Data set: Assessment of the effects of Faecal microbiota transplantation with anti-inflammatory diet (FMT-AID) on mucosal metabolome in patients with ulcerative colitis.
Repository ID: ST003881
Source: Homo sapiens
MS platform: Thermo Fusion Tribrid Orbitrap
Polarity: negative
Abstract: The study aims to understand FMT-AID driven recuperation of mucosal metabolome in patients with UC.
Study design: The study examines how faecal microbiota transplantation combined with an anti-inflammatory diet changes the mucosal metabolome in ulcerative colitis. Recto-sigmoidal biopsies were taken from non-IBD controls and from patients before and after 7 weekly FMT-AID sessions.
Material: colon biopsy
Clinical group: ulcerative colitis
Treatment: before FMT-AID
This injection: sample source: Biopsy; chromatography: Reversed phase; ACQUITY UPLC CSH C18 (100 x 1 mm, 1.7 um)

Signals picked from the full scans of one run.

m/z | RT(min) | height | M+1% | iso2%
312.2546 | 10.74 | 2.7e4 | - | -
574.4782 | 10.74 | 1.4e4 | - | -
311.2284 | 10.74 | 1.2e4 | - | -
325.2480 | 10.74 | 1.2e4 | - | -
138.0559 | 10.74 | 9.1e3 | - | -
481.3001 | 10.74 | 8.9e3 | - | -
568.2659 | 10.77 | 8.3e4 | 32 | -
284.2234 | 10.77 | 4.2e4 | - | -
243.1967 | 10.77 | 4.1e4 | - | -
398.3278 | 10.77 | 3.8e4 | - | -
600.2037 | 10.77 | 2.1e4 | - | -
532.3021 | 10.77 | 1.5e4 | - | -
300.1245 | 10.77 | 1.4e4 | - | -
384.1610 | 10.77 | 1.4e4 | - | -
592.2658 | 10.77 | 1.4e4 | - | -
185.1183 | 10.77 | 1.1e4 | - | -
291.1641 | 10.77 | 1.1e4 | - | -
321.2204 | 10.77 | 1.0e4 | - | -
133.0141 | 10.77 | 9.5e3 | - | -
199.0976 | 10.77 | 8.2e3 | - | -
317.2124 | 10.80 | 1.2e5 | - | -
415.2815 | 10.80 | 8.6e4 | 18 | -
355.1584 | 10.80 | 6.4e4 | - | -
305.2488 | 10.80 | 6.1e4 | 21 | -
408.2522 | 10.80 | 5.9e4 | - | -
442.1665 | 10.80 | 3.5e4 | 28 | -
301.2387 | 10.80 | 2.2e4 | - | -
325.1958 | 10.80 | 2.0e4 | - | -
311.1795 | 10.80 | 1.9e4 | - | -
545.2766 | 10.80 | 1.7e4 | - | -
359.1905 | 10.80 | 1.3e4 | - | -
325.1202 | 10.80 | 1.2e4 | - | -
168.0301 | 10.80 | 1.1e4 | - | -
670.4740 | 10.80 | 1.0e4 | - | -
297.1630 | 10.80 | 8.7e3 | - | -
255.2331 | 10.83 | 9.7e4 | 20 | -
447.3328 | 10.83 | 4.3e4 | 27 | -
257.2124 | 10.83 | 4.2e4 | - | -
299.2232 | 10.83 | 4.1e4 | - | -
276.1721 | 10.83 | 1.8e4 | - | -
496.3413 | 10.83 | 1.6e4 | - | -
421.2724 | 10.83 | 1.2e4 | - | -
711.4233 | 10.86 | 7.5e4 | 49 | -
529.2808 | 10.86 | 6.6e4 | - | -
333.2205 | 10.86 | 6.4e4 | - | -
612.3312 | 10.86 | 5.8e4 | 33 | -
173.5381 | 10.86 | 4.5e4 | - | -
343.2491 | 10.86 | 3.8e4 | - | -
632.3187 | 10.86 | 3.6e4 | - | -
328.2496 | 10.86 | 3.3e4 | - | -
335.2176 | 10.86 | 2.0e4 | - | -
747.4007 | 10.86 | 1.5e4 | - | -
436.2545 | 10.86 | 1.3e4 | - | -
504.3094 | 10.86 | 1.1e4 | - | -
599.5259 | 10.89 | 1.0e5 | - | -
412.3433 | 10.89 | 5.3e4 | - | -
399.1845 | 10.89 | 2.7e4 | - | -
74.8146 | 10.89 | 2.3e4 | - | -
458.2677 | 10.89 | 1.6e4 | - | -
345.2648 | 10.92 | 2.3e4 | - | -
299.2750 | 10.92 | 2.0e4 | - | -
295.2281 | 10.95 | 4.7e4 | - | -
446.3278 | 10.95 | 4.4e4 | - | -
544.2660 | 10.95 | 4.1e4 | - | -
477.3433 | 10.95 | 3.1e4 | - | -
576.2041 | 10.95 | 1.1e4 | - | -
138.0195 | 10.95 | 8.1e3 | - | -
393.2780 | 10.98 | 6.7e4 | 21 | 28
403.3066 | 10.98 | 5.7e4 | 20 | -
365.2699 | 10.98 | 4.7e4 | - | -
489.2861 | 10.98 | 4.0e4 | 30 | -
90.9940 | 10.98 | 3.3e4 | - | -
727.4184 | 10.98 | 2.7e4 | 64 | -
725.4023 | 10.98 | 2.3e4 | - | -
91.0092 | 10.98 | 9.3e3 | - | -
391.2258 | 11.01 | 1.2e5 | - | -
249.1498 | 11.01 | 1.2e5 | 20 | -
766.5402 | 11.01 | 8.6e4 | 48 | 14
747.5665 | 11.01 | 8.2e4 | 46 | -
419.2569 | 11.01 | 8.1e4 | 22 | -
522.2839 | 11.01 | 6.9e4 | - | -
584.5269 | 11.01 | 6.0e4 | 41 | -
742.5403 | 11.01 | 4.9e4 | 42 | -
788.5457 | 11.01 | 3.5e4 | 45 | -
423.2518 | 11.01 | 3.4e4 | - | -
614.3314 | 11.01 | 3.3e4 | - | -
719.5352 | 11.01 | 3.1e4 | - | -
173.9261 | 11.01 | 2.7e4 | - | -
397.2266 | 11.01 | 2.4e4 | - | -
531.2730 | 11.01 | 2.3e4 | - | -
129.9362 | 11.01 | 1.8e4 | - | -
325.1733 | 11.01 | 1.7e4 | - | -
463.3435 | 11.01 | 1.7e4 | - | -
432.2758 | 11.01 | 1.7e4 | - | -
435.2881 | 11.01 | 1.6e4 | - | -
84.9905 | 11.01 | 1.5e4 | - | -
570.4660 | 11.01 | 1.2e4 | - | -
555.2732 | 11.01 | 1.2e4 | - | -
771.5192 | 11.01 | 1.2e4 | - | -
441.2528 | 11.01 | 1.2e4 | - | -
202.9971 | 11.01 | 9.8e3 | - | -
145.0869 | 11.01 | 9.3e3 | - | -
179.0713 | 11.01 | 8.8e3 | - | -
666.4415 | 11.01 | 8.6e3 | - | -
227.1290 | 11.01 | 8.2e3 | - | -
614.3468 | 11.03 | 8.7e4 | 34 | -
580.4949 | 11.03 | 6.6e4 | 35 | -
466.3304 | 11.03 | 5.9e4 | - | -
429.2971 | 11.03 | 4.5e4 | 26 | -
490.3304 | 11.03 | 4.5e4 | 27 | -
746.5137 | 11.03 | 4.1e4 | 50 | -
403.2619 | 11.03 | 3.0e4 | - | -
765.5279 | 11.03 | 2.2e4 | - | -
91.0016 | 11.03 | 2.0e4 | - | -
303.2003 | 11.03 | 1.7e4 | - | -
594.2821 | 11.03 | 1.5e4 | - | -
465.3586 | 11.03 | 1.3e4 | - | -
408.2757 | 11.03 | 1.3e4 | - | -
499.3099 | 11.03 | 1.3e4 | - | -
786.5297 | 11.03 | 1.2e4 | - | -
178.9773 | 11.03 | 1.0e4 | - | -
626.2769 | 11.06 | 5.5e4 | - | -
670.2892 | 11.06 | 2.2e4 | - | -
540.2958 | 11.06 | 1.8e4 | - | -
325.2384 | 11.06 | 1.6e4 | - | -
162.9823 | 11.06 | 1.2e4 | - | -
349.2750 | 11.06 | 1.2e4 | - | -
806.5015 | 11.06 | 1.1e4 | - | -
590.3465 | 11.09 | 1.3e5 | 31 | -
530.3021 | 11.09 | 1.3e5 | 27 | 31
480.3097 | 11.09 | 1.1e5 | 23 | -
612.2616 | 11.09 | 3.1e4 | - | -
557.3207 | 11.09 | 2.2e4 | - | -
947.6120 | 11.12 | 7.8e4 | 48 | -
283.2644 | 11.12 | 1.2e4 | - | -
520.2659 | 11.15 | 1.1e5 | 20 | -
271.2280 | 11.15 | 7.6e4 | - | -
552.2039 | 11.15 | 3.6e4 | - | -
640.3471 | 11.15 | 2.0e4 | - | -
113.0692 | 11.15 | 1.8e4 | - | -
581.2548 | 11.15 | 1.4e4 | - | -
311.1798 | 11.15 | 1.4e4 | - | -
468.1829 | 11.15 | 1.3e4 | - | -
130.9286 | 11.15 | 1.1e4 | - | -
512.2997 | 11.15 | 1.0e4 | - | -
313.2750 | 11.18 | 4.2e4 | - | -
513.3225 | 11.18 | 3.9e4 | 41 | -
375.2905 | 11.18 | 1.7e4 | - | -
197.0091 | 11.18 | 8.1e3 | - | -
281.2488 | 11.21 | 8.9e4 | 23 | -
485.2825 | 11.21 | 8.3e4 | 29 | 12
529.2811 | 11.21 | 6.7e4 | 34 | -
381.1742 | 11.21 | 3.5e4 | - | -
90.9940 | 11.21 | 2.8e4 | - | -
381.2470 | 11.21 | 2.3e4 | - | -
748.5303 | 11.21 | 2.1e4 | - | -
395.2628 | 11.21 | 1.4e4 | - | -
321.2436 | 11.21 | 1.4e4 | - | -
557.3337 | 11.21 | 1.4e4 | - | -
208.0074 | 11.21 | 1.1e4 | - | -
354.2042 | 11.21 | 9.1e3 | - | -
473.2827 | 11.24 | 9.3e4 | - | -
634.3341 | 11.24 | 9.1e4 | 30 | -
700.5293 | 11.24 | 6.6e4 | 50 | -
449.2676 | 11.24 | 6.1e4 | - | -
764.5243 | 11.24 | 4.8e4 | - | -
451.2832 | 11.24 | 3.7e4 | - | -
716.5244 | 11.24 | 3.4e4 | 50 | -
566.3201 | 11.24 | 2.0e4 | - | -
750.5459 | 11.24 | 1.9e4 | 76 | -
334.2025 | 11.24 | 1.9e4 | - | -
299.2017 | 11.24 | 1.7e4 | - | -
325.1958 | 11.24 | 1.6e4 | - | -
407.2571 | 11.24 | 1.6e4 | - | -
698.5136 | 11.24 | 1.6e4 | - | -
319.2279 | 11.24 | 1.3e4 | - | -
738.5085 | 11.24 | 1.3e4 | - | -
433.2724 | 11.24 | 1.3e4 | - | -
380.2812 | 11.24 | 1.2e4 | - | -
339.1734 | 11.24 | 8.9e3 | - | -
393.2780 | 11.27 | 1.1e5 | 21 | 31
448.2836 | 11.27 | 6.3e4 | 26 | -
731.4049 | 11.27 | 6.1e4 | 38 | -
598.3364 | 11.27 | 4.3e4 | - | -
556.3175 | 11.27 | 3.9e4 | - | -
77.2697 | 11.27 | 3.5e4 | - | -
506.3253 | 11.27 | 3.1e4 | - | -
457.2268 | 11.27 | 2.8e4 | - | -
342.2650 | 11.27 | 2.8e4 | - | -
741.4341 | 11.27 | 2.0e4 | - | -
652.2925 | 11.27 | 1.8e4 | - | -
758.4240 | 11.27 | 1.7e4 | - | -
130.9469 | 11.27 | 1.1e4 | - | -
91.0049 | 11.30 | 4.0e4 | - | -
437.3273 | 11.30 | 2.0e4 | - | -
119.5745 | 11.30 | 1.1e4 | - | -
693.4125 | 11.33 | 1.0e5 | 47 | -
478.2736 | 11.33 | 6.6e4 | - | -
578.2193 | 11.33 | 5.1e4 | 30 | -
478.4099 | 11.33 | 3.9e4 | - | -
957.5962 | 11.33 | 3.2e4 | - | -
340.2857 | 11.33 | 2.5e4 | - | -
119.5731 | 11.33 | 2.0e4 | - | -
478.3259 | 11.33 | 1.7e4 | - | -
90.9951 | 11.33 | 1.5e4 | - | -
130.9286 | 11.33 | 1.4e4 | - | -
478.3138 | 11.36 | 6.9e4 | - | -
361.2154 | 11.36 | 4.3e4 | - | -
431.1895 | 11.36 | 2.0e4 | - | -
608.2523 | 11.36 | 2.0e4 | - | -
714.5085 | 11.36 | 1.4e4 | - | -
574.4980 | 11.36 | 1.4e4 | - | -
492.3101 | 11.36 | 1.1e4 | - | -
465.3584 | 11.36 | 1.0e4 | - | -
298.2471 | 11.36 | 9.3e3 | - | -
616.3622 | 11.39 | 1.2e5 | 31 | -
421.2268 | 11.39 | 3.1e4 | - | -
450.2712 | 11.39 | 1.3e4 | - | -
297.1628 | 11.39 | 7.9e3 | - | -
91.0131 | 11.42 | 2.9e4 | - | -
344.2808 | 11.42 | 2.8e4 | - | -
374.2703 | 11.42 | 1.9e4 | - | -
434.3044 | 11.42 | 1.5e4 | - | -
624.3519 | 11.42 | 1.0e4 | - | -
136.8915 | 11.42 | 9.3e3 | - | -
100.9445 | 11.42 | 8.4e3 | - | -
299.0312 | 11.45 | 8.8e4 | - | -
436.2656 | 11.45 | 7.8e4 | - | -
437.2678 | 11.45 | 3.9e4 | - | -
436.3063 | 11.45 | 3.5e4 | - | -
436.1878 | 11.45 | 2.0e4 | - | -
436.3113 | 11.45 | 1.6e4 | - | -
397.1480 | 11.45 | 1.2e4 | - | -
397.0809 | 11.45 | 1.1e4 | - | -
536.2086 | 11.48 | 7.4e4 | 26 | -
873.5747 | 11.48 | 5.0e4 | 58 | -
486.2990 | 11.48 | 4.8e4 | 27 | -
173.5395 | 11.48 | 4.4e4 | - | -
325.2172 | 11.48 | 3.1e4 | - | -
973.7972 | 11.48 | 2.3e4 | 60 | -
409.2723 | 11.48 | 2.2e4 | - | -
109.0705 | 11.48 | 2.1e4 | - | -
397.0769 | 11.48 | 2.0e4 | - | -
572.2581 | 11.48 | 1.4e4 | - | -
227.2017 | 11.48 | 1.3e4 | - | -
414.1360 | 11.48 | 1.1e4 | - | -
109.0717 | 11.48 | 1.0e4 | - | -
390.3020 | 11.48 | 9.8e3 | - | -
368.2812 | 11.48 | 9.5e3 | - | -
130.9605 | 11.48 | 8.0e3 | - | -
468.3097 | 11.51 | 9.4e4 | 20 | -
566.2415 | 11.51 | 3.6e4 | - | -
400.3431 | 11.51 | 2.2e4 | - | -
534.2812 | 11.51 | 1.6e4 | - | -
436.1746 | 11.51 | 1.5e4 | - | -
285.2436 | 11.51 | 1.0e4 | - | -
299.1422 | 11.51 | 9.8e3 | - | -
376.2858 | 11.51 | 9.6e3 | - | -
810.5296 | 11.51 | 8.0e3 | - | -
830.5932 | 11.54 | 5.6e4 | 54 | -
327.2906 | 11.54 | 4.4e4 | 25 | -
347.2594 | 11.54 | 1.1e4 | - | -
240.0807 | 11.54 | 1.0e4 | - | -
772.5282 | 11.54 | 9.7e3 | - | -
438.2712 | 11.54 | 8.8e3 | - | -
774.5458 | 11.54 | 8.4e3 | - | -
333.2447 | 11.54 | 7.9e3 | - | -
572.4817 | 11.57 | 4.9e4 | 41 | -
277.2175 | 11.57 | 3.7e4 | - | -
474.2860 | 11.57 | 3.0e4 | - | -
599.5007 | 11.57 | 2.8e4 | - | -
852.5771 | 11.57 | 2.7e4 | - | -
335.2636 | 11.57 | 2.2e4 | - | -
249.1532 | 11.57 | 2.0e4 | - | -
366.3016 | 11.57 | 1.9e4 | - | -
741.5277 | 11.57 | 1.5e4 | - | -
533.2885 | 11.57 | 1.4e4 | - | -
570.4660 | 11.57 | 1.3e4 | - | -
885.5510 | 11.57 | 1.2e4 | - | -
605.4426 | 11.57 | 1.2e4 | - | -
800.5452 | 11.57 | 9.1e3 | - | -
749.5328 | 11.57 | 7.9e3 | - | -
668.4568 | 11.60 | 5.2e4 | 43 | -
401.2464 | 11.60 | 3.7e4 | 26 | -
311.1795 | 11.60 | 2.2e4 | - | -
265.1568 | 11.60 | 2.1e4 | - | -
515.3050 | 11.60 | 2.1e4 | - | -
506.2869 | 11.60 | 1.8e4 | - | -
311.1093 | 11.60 | 1.3e4 | - | -
325.1207 | 11.60 | 1.2e4 | - | -
381.2319 | 11.60 | 1.1e4 | - | -
559.3045 | 11.60 | 9.3e3 | - | -
239.1290 | 11.60 | 8.7e3 | - | -
138.0195 | 11.60 | 8.7e3 | - | -
293.1795 | 11.63 | 1.1e5 | - | -
509.2883 | 11.63 | 6.3e4 | - | -
580.4949 | 11.63 | 6.1e4 | 39 | -
375.2307 | 11.63 | 5.4e4 | 23 | -
267.1439 | 11.63 | 4.1e4 | - | -
550.3516 | 11.63 | 3.1e4 | - | -
367.2313 | 11.63 | 2.3e4 | - | -
530.3255 | 11.63 | 1.7e4 | - | -
276.1606 | 11.63 | 7.8e3 | - | -
828.5770 | 11.66 | 9.7e4 | 47 | -
370.2964 | 11.66 | 9.2e4 | 18 | -
209.0948 | 11.66 | 7.5e4 | 11 | -
415.2256 | 11.66 | 5.6e4 | 26 | -
580.3622 | 11.66 | 4.1e4 | 28 | -
854.5932 | 11.66 | 3.4e4 | - | -
462.2798 | 11.66 | 3.2e4 | 27 | -
408.2160 | 11.66 | 2.5e4 | - | -
337.1844 | 11.66 | 2.2e4 | - | -
853.5806 | 11.66 | 1.9e4 | - | -
462.1894 | 11.66 | 1.7e4 | - | -
666.4411 | 11.66 | 1.3e4 | - | -
283.1374 | 11.66 | 1.2e4 | - | -
780.5671 | 11.66 | 1.1e4 | - | -
790.5973 | 11.66 | 1.1e4 | - | -
453.2318 | 11.69 | 6.6e4 | 34 | -
592.2573 | 11.69 | 4.0e4 | 29 | -
562.2245 | 11.69 | 3.9e4 | - | -
353.2158 | 11.69 | 3.2e4 | - | -
392.2292 | 11.69 | 2.6e4 | - | -
337.2058 | 11.69 | 2.3e4 | - | -
443.2479 | 11.69 | 2.0e4 | - | -
325.1960 | 11.69 | 1.9e4 | - | -
826.5611 | 11.69 | 1.6e4 | - | -
508.3410 | 11.69 | 1.4e4 | - | -
670.4740 | 11.69 | 1.2e4 | - | -
321.2110 | 11.69 | 8.6e3 | - | -
541.3205 | 11.69 | 8.0e3 | - | -
146.9232 | 11.72 | 8.6e4 | - | -
492.3097 | 11.72 | 7.7e4 | 28 | -
494.3253 | 11.72 | 3.1e4 | - | -
382.1455 | 11.72 | 2.3e4 | - | -
402.3016 | 11.72 | 2.0e4 | - | -
510.2920 | 11.72 | 2.0e4 | - | -
339.1638 | 11.72 | 2.0e4 | - | -
598.2745 | 11.72 | 1.8e4 | - | -
574.4783 | 11.72 | 1.7e4 | - | -
440.1508 | 11.72 | 1.7e4 | - | -
610.2680 | 11.72 | 1.0e4 | - | -
379.2687 | 11.72 | 9.4e3 | - | -
601.3267 | 11.72 | 9.2e3 | - | -
597.4849 | 11.72 | 9.0e3 | - | -
339.2122 | 11.72 | 8.6e3 | - | -
412.9668 | 11.72 | 8.1e3 | - | -
571.2891 | 11.75 | 5.5e4 | 27 | -
378.3015 | 11.75 | 3.3e4 | - | -
642.3630 | 11.75 | 3.2e4 | 42 | -
353.1426 | 11.75 | 3.2e4 | - | -
548.2975 | 11.75 | 3.2e4 | - | -
327.1639 | 11.75 | 2.7e4 | - | -
401.1481 | 11.75 | 2.4e4 | - | -
253.2174 | 11.75 | 2.3e4 | - | -
523.2872 | 11.75 | 1.8e4 | - | -
312.9729 | 11.75 | 1.7e4 | - | -
850.5612 | 11.75 | 1.1e4 | - | -
403.1436 | 11.75 | 9.9e3 | - | -
297.1628 | 11.75 | 7.9e3 | - | -
91.0128 | 11.78 | 3.1e4 | - | -
323.1688 | 11.78 | 3.0e4 | - | -
595.2892 | 11.78 | 2.6e4 | - | -
130.9281 | 11.78 | 1.8e4 | - | -
325.1753 | 11.78 | 1.6e4 | - | -
557.2888 | 11.78 | 1.6e4 | - | -
392.2082 | 11.78 | 1.6e4 | - | -
719.2743 | 11.78 | 1.4e4 | - | -
311.2291 | 11.78 | 1.3e4 | - | -
325.2488 | 11.78 | 1.3e4 | - | -
660.2446 | 11.78 | 1.1e4 | - | -
353.3060 | 11.78 | 1.0e4 | - | -
600.5041 | 11.78 | 1.0e4 | - | -
524.2996 | 11.80 | 1.3e5 | - | -
597.3050 | 11.80 | 6.1e4 | 32 | -
407.1876 | 11.80 | 2.6e4 | - | -
409.2363 | 11.80 | 2.1e4 | - | -
621.3066 | 11.80 | 1.9e4 | - | -
294.1832 | 11.80 | 1.8e4 | - | -
325.1732 | 11.80 | 1.8e4 | - | -
455.1425 | 11.80 | 1.8e4 | - | -
310.1780 | 11.80 | 1.6e4 | - | -
104.9288 | 11.80 | 1.5e4 | - | -
497.2949 | 11.80 | 1.5e4 | - | -
506.3254 | 11.80 | 1.3e4 | - | -
375.2754 | 11.80 | 1.3e4 | - | -
355.1951 | 11.80 | 1.2e4 | - | -
455.2477 | 11.80 | 1.1e4 | - | -
354.2039 | 11.80 | 9.9e3 | - | -
295.1375 | 11.80 | 9.7e3 | - | -
146.9232 | 11.83 | 1.1e5 | - | -
148.9187 | 11.83 | 4.3e4 | - | -
328.1623 | 11.83 | 3.9e4 | 40 | -
518.2867 | 11.83 | 2.5e4 | - | -
112.0515 | 11.83 | 1.5e4 | - | -
100.9257 | 11.83 | 1.5e4 | - | -
180.0301 | 11.83 | 8.1e3 | - | -
827.5647 | 11.83 | 7.9e3 | - | -
102.9333 | 11.86 | 3.7e4 | - | -
365.1405 | 11.86 | 2.8e4 | - | -
